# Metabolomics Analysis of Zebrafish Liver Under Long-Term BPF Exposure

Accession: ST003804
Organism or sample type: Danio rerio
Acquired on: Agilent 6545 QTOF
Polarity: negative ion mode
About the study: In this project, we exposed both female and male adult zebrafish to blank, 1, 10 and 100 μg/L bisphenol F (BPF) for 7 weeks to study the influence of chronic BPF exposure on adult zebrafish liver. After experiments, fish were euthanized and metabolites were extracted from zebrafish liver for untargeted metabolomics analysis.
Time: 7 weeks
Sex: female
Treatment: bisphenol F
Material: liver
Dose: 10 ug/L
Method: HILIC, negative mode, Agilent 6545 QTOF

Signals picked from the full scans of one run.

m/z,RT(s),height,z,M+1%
123.9,808,2.9e2,-,-
133.0,831,4.1e2,-,-
81.0,852,2.5e2,-,-
77.0,864,2.9e2,-,-
115.1,884,3.0e2,-,-
96.0,893,3.0e2,-,-
173.0,904,2.9e2,-,-
77.0,912,3.2e2,-,-
96.0,918,3.6e2,-,-
123.9,939,3.2e2,-,-
77.0,950,3.3e2,-,-
293.2,956,4.6e2,-,-
96.0,957,4.0e2,-,-
154.9,961,4.5e2,-,-
445.0,967,3.3e2,-,-
246.0,967,3.1e2,-,-
415.0,969,2.6e2,-,-
85.0,973,2.9e2,-,-
183.0,978,3.4e2,-,-
325.0,978,3.3e2,-,-
281.0,984,3.9e2,-,-
196.0,984,3.4e2,-,-
491.0,986,3.3e2,-,-
246.0,990,3.1e2,-,-
325.0,999,4.0e2,-,-
85.0,999,3.7e2,-,-
103.0,1009,3.6e2,-,-
325.0,1013,2.9e2,-,-
246.0,1017,3.3e2,-,-
183.0,1021,2.8e2,-,-
129.0,1031,2.5e2,-,-
491.0,1033,3.3e2,-,-
95.0,1042,2.9e2,-,-
183.0,1049,2.8e2,-,-
325.0,1052,3.2e2,-,-
85.0,1054,3.2e2,-,-
491.0,1056,3.1e2,-,-
95.0,1078,3.2e2,-,-
103.0,1081,4.0e2,-,-
325.0,1081,3.0e2,-,-
281.0,1082,3.6e2,-,-
957.0,1088,2.8e2,-,-
246.0,1089,3.2e2,-,-
495.0,1089,2.4e2,-,-
491.0,1090,2.9e2,-,-
85.0,1096,3.7e2,-,-
196.0,1097,3.4e2,-,-
129.0,1108,2.8e2,-,-
95.0,1114,3.0e2,-,-
325.0,1120,3.1e2,-,-
85.0,1124,3.7e2,-,-
491.0,1126,2.8e2,-,-
183.0,1127,2.9e2,-,-
265.0,1143,3.1e2,-,-
325.0,1146,2.7e2,-,-
281.0,1147,4.0e2,-,-
129.0,1151,2.7e2,-,-
246.0,1152,3.5e2,-,-
103.0,1167,4.0e2,-,-
246.0,1175,2.7e2,-,-
325.0,1180,2.8e2,-,-
196.0,1187,3.3e2,-,-
491.0,1187,3.0e2,-,-
129.0,1188,2.7e2,-,-
265.0,1190,3.3e2,-,-
246.0,1211,2.4e2,-,-
129.0,1215,2.6e2,-,-
415.0,1219,2.4e2,-,-
196.0,1222,3.3e2,-,-
85.0,1223,3.3e2,-,-
491.0,1227,3.2e2,-,-
95.0,1234,3.2e2,-,-
196.0,1238,3.3e2,-,-
85.0,1240,3.2e2,-,-
129.0,1248,2.7e2,-,-
246.0,1253,2.9e2,-,-
85.0,1261,3.3e2,-,-
95.0,1262,3.1e2,-,-
246.0,1265,3.4e2,-,-
325.0,1269,3.0e2,-,-
129.0,1271,2.9e2,-,-
85.0,1276,3.6e2,-,-
196.0,1276,2.9e2,-,-
491.0,1281,2.7e2,-,-
957.0,1287,2.4e2,-,-
325.0,1295,3.4e2,-,-
957.0,1311,3.1e2,-,-
196.0,1314,3.4e2,-,-
246.0,1314,2.9e2,-,-
246.0,1326,3.0e2,-,-
325.0,1334,2.9e2,-,-
281.0,1356,3.9e2,-,-
196.0,1362,3.4e2,-,-
246.0,1365,2.9e2,-,-
325.0,1367,3.0e2,-,-
95.0,1371,3.7e2,-,-
491.0,1372,3.2e2,-,-
129.0,1378,2.9e2,-,-
246.0,1382,2.3e2,-,-
265.0,1387,2.8e2,-,-
246.0,1394,3.4e2,-,-
957.0,1397,2.6e2,-,-
325.0,1397,2.5e2,-,-
491.0,1399,3.6e2,-,-
325.0,1414,2.5e2,-,-
95.0,1418,2.9e2,-,-
